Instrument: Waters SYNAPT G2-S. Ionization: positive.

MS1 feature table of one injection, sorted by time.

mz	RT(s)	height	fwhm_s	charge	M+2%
664.161	1170	2.5e2	43	-	-
371.811	1170	2.0e2	39	-	-
387.841	1170	1.8e2	40	-	-
417.805	1174	3.6e2	35	-	-
363.823	1174	3.0e2	35	-	-
255.880	1174	2.8e2	39	-	-
268.878	1174	2.7e2	46	-	-
456.765	1174	2.6e2	44	-	-
251.869	1174	2.1e2	55	-	-
281.866	1174	2.0e2	47	-	-
234.902	1174	1.9e2	27	-	-
357.837	1178	4.4e2	39	-	-
286.922	1178	3.7e2	74	-	-
302.079	1178	3.5e2	44	-	-
373.815	1178	3.1e2	34	-	-
319.818	1178	2.8e2	46	-	-
496.334	1178	2.6e2	42	-	-
320.859	1178	2.0e2	27	-	-
477.770	1178	1.9e2	24	-	-
289.857	1181	5.5e2	63	-	-
402.813	1181	4.5e2	27	-	-
337.860	1181	4.4e2	82	-	-
282.905	1181	3.9e2	82	-	-
381.818	1181	3.8e2	71	-	-
389.814	1181	3.7e2	117	-	-
408.824	1181	3.5e2	55	-	-
285.885	1181	3.4e2	40	-	-
539.752	1181	2.7e2	39	-	-
353.832	1181	2.5e2	167	-	-
355.073	1181	2.5e2	31	-	-
434.745	1181	2.2e2	27	-	-
305.863	1181	2.2e2	51	-	-
309.864	1186	5.5e2	91	-	-
270.906	1186	3.9e2	80	-	-
453.784	1186	3.4e2	60	-	-
418.877	1186	2.7e2	75	-	-
319.848	1186	2.4e2	39	-	-
380.830	1186	2.3e2	47	-	-
602.726	1186	2.2e2	50	-	-
546.734	1186	2.1e2	31	-	-
554.743	1186	2.0e2	31	-	-
447.779	1186	1.8e2	32	-	-
318.863	1189	3.4e2	47	-	-
397.792	1189	3.2e2	75	-	-
403.807	1189	3.0e2	44	-	-
479.746	1189	2.5e2	48	-	-
361.821	1189	2.4e2	44	-	-
457.767	1189	2.4e2	32	-	-
477.782	1189	2.4e2	47	-	-
412.757	1189	2.4e2	55	-	-
327.843	1189	2.4e2	23	-	-
363.819	1189	2.1e2	20	-	-
376.821	1189	1.8e2	48	-	-
408.849	1189	1.5e2	35	-	-
424.793	1194	3.9e2	102	-	-
282.900	1194	2.5e2	31	-	-
336.820	1194	1.5e2	39	-	-
402.808	1198	6.3e2	28	-	-
295.839	1198	5.4e2	58	-	-
329.842	1198	5.2e2	39	-	-
552.751	1198	4.4e2	36	-	-
257.884	1198	3.1e2	91	-	-
275.886	1198	3.0e2	31	-	-
343.827	1198	2.7e2	94	-	-
304.892	1198	2.6e2	33	-	-
415.808	1198	2.4e2	28	-	-
284.877	1198	2.2e2	90	-	-
258.884	1198	2.2e2	50	-	-
463.765	1198	1.8e2	31	-	-
584.719	1198	1.4e2	51	-	-
385.845	1201	8.1e2	28	-	-
295.870	1201	6.0e2	75	-	-
447.803	1201	3.3e2	66	-	-
408.819	1201	3.2e2	15	-	-
375.808	1201	3.0e2	39	-	-
257.147	1201	2.8e2	102	-	-
280.870	1201	2.5e2	110	-	-
507.777	1201	2.3e2	39	-	-
404.812	1201	1.8e2	39	-	-
422.797	1201	1.5e2	35	-	-
292.894	1206	4.3e2	20	-	-
341.838	1206	3.6e2	28	-	-
297.840	1206	3.4e2	59	-	-
348.888	1206	3.4e2	110	-	-
437.825	1206	2.7e2	80	-	-
354.871	1206	2.7e2	52	-	-
234.902	1206	2.6e2	31	-	-
425.792	1206	2.3e2	28	-	-
352.830	1206	1.9e2	20	-	-
256.927	1206	1.8e2	72	-	-
341.826	1206	1.8e2	23	-	-
435.787	1206	1.7e2	36	-	-
462.766	1206	1.6e2	47	-	-
313.883	1209	6.5e2	59	-	-
262.861	1209	6.3e2	126	-	-
367.839	1209	3.8e2	48	-	-
367.824	1209	2.9e2	48	-	-
372.834	1209	2.8e2	31	-	-
359.833	1209	2.8e2	72	-	-
286.879	1209	2.5e2	83	-	-
385.810	1209	2.2e2	55	-	-
362.820	1209	2.1e2	36	-	-
407.830	1209	2.0e2	33	-	-
173.869	1209	1.8e2	28	-	-
339.836	1214	7.1e2	79	-	-
345.852	1214	5.5e2	48	-	-
408.785	1214	3.8e2	23	-	-
467.817	1214	3.0e2	51	-	-
387.843	1214	2.7e2	36	-	-
477.773	1214	2.6e2	64	-	-
405.847	1214	2.4e2	103	-	-
383.846	1214	2.2e2	24	-	-
439.798	1214	2.1e2	28	-	-
469.757	1214	2.1e2	28	-	-
401.775	1214	2.0e2	47	-	-
380.825	1214	2.0e2	35	-	-
224.910	1217	6.7e2	36	-	-
302.889	1217	3.9e2	60	-	-
264.861	1217	2.4e2	123	-	-
370.842	1217	2.1e2	16	-	-
324.838	1217	1.8e2	31	-	-
392.816	1222	6.2e2	95	-	-
470.790	1222	2.8e2	28	-	-
345.847	1222	2.5e2	51	-	-
318.855	1225	6.3e2	136	-	-
370.830	1225	2.9e2	31	-	-
474.772	1225	2.9e2	64	-	-
218.870	1225	2.2e2	56	-	-
454.784	1225	1.5e2	48	-	-
339.832	1229	7.4e2	56	-	-
309.936	1229	4.7e2	201	-	-
375.847	1229	4.0e2	71	-	-
325.835	1229	3.6e2	201	-	-
218.931	1229	3.5e2	56	-	-
309.849	1229	2.6e2	31	-	-
355.070	1229	2.4e2	87	-	-
463.772	1229	2.4e2	60	-	-
497.112	1229	1.7e2	24	-	-
470.797	1234	3.5e2	103	-	-
391.823	1234	3.3e2	31	-	-
367.805	1234	2.0e2	49	-	-
348.070	1237	7.2e2	56	-	-
208.944	1237	7.2e2	33	-	-
296.903	1237	6.5e2	75	-	-
217.862	1237	4.7e2	43	-	-
239.874	1237	3.0e2	31	-	-
246.890	1237	3.0e2	72	-	-
179.916	1237	2.4e2	41	-	-
281.862	1237	2.2e2	44	-	-
219.898	1237	1.7e2	28	-	-
458.765	1237	1.6e2	67	-	-
408.800	1237	1.5e2	31	-	-
357.842	1242	8.0e2	119	-	-
402.812	1242	5.6e2	39	-	-
414.262	1242	4.4e2	64	-	-
411.756	1242	3.2e2	52	-	-
552.743	1242	2.6e2	41	-	-
348.880	1242	2.5e2	36	-	-
296.842	1242	2.0e2	48	-	-
278.833	1242	1.2e2	48	-	-
407.787	1245	4.0e2	44	-	-
411.800	1245	2.9e2	77	-	-
280.904	1245	2.6e2	67	-	-
291.856	1245	2.3e2	31	-	-
397.826	1245	2.2e2	31	-	-
380.829	1245	2.2e2	39	-	-
263.868	1245	2.0e2	28	-	-
413.798	1245	2.0e2	64	-	-
432.807	1245	1.8e2	36	-	-
439.790	1250	5.1e2	20	-	-
379.828	1250	3.4e2	64	-	-
317.819	1250	2.1e2	31	-	-
331.850	1250	2.1e2	75	-	-
393.821	1250	1.9e2	39	-	-
490.735	1250	1.9e2	16	-	-
401.797	1253	4.5e2	92	-	-
264.857	1253	3.2e2	36	-	-
305.868	1253	2.8e2	48	-	-
251.870	1253	2.7e2	48	-	-
363.817	1253	2.3e2	20	-	-
267.874	1257	7.7e2	33	-	-
396.791	1257	4.6e2	128	-	-
246.861	1257	4.6e2	95	-	-
240.888	1257	4.3e2	28	-	-
157.897	1257	3.5e2	28	-	-
422.855	1257	2.6e2	39	-	-
441.793	1257	2.3e2	31	-	-
179.919	1257	2.2e2	36	-	-
469.761	1257	1.9e2	31	-	-
284.879	1257	1.9e2	36	-	-
496.335	1257	1.7e2	43	-	-
335.858	1261	6.8e2	28	-	-
664.170	1261	4.1e2	63	-	-
347.815	1261	4.0e2	208	-	-
381.820	1261	3.6e2	52	-	-
385.803	1261	3.5e2	107	-	-
251.900	1261	3.0e2	28	-	-
376.854	1261	2.9e2	56	-	-
346.850	1261	2.6e2	33	-	-
484.763	1261	2.5e2	41	-	-
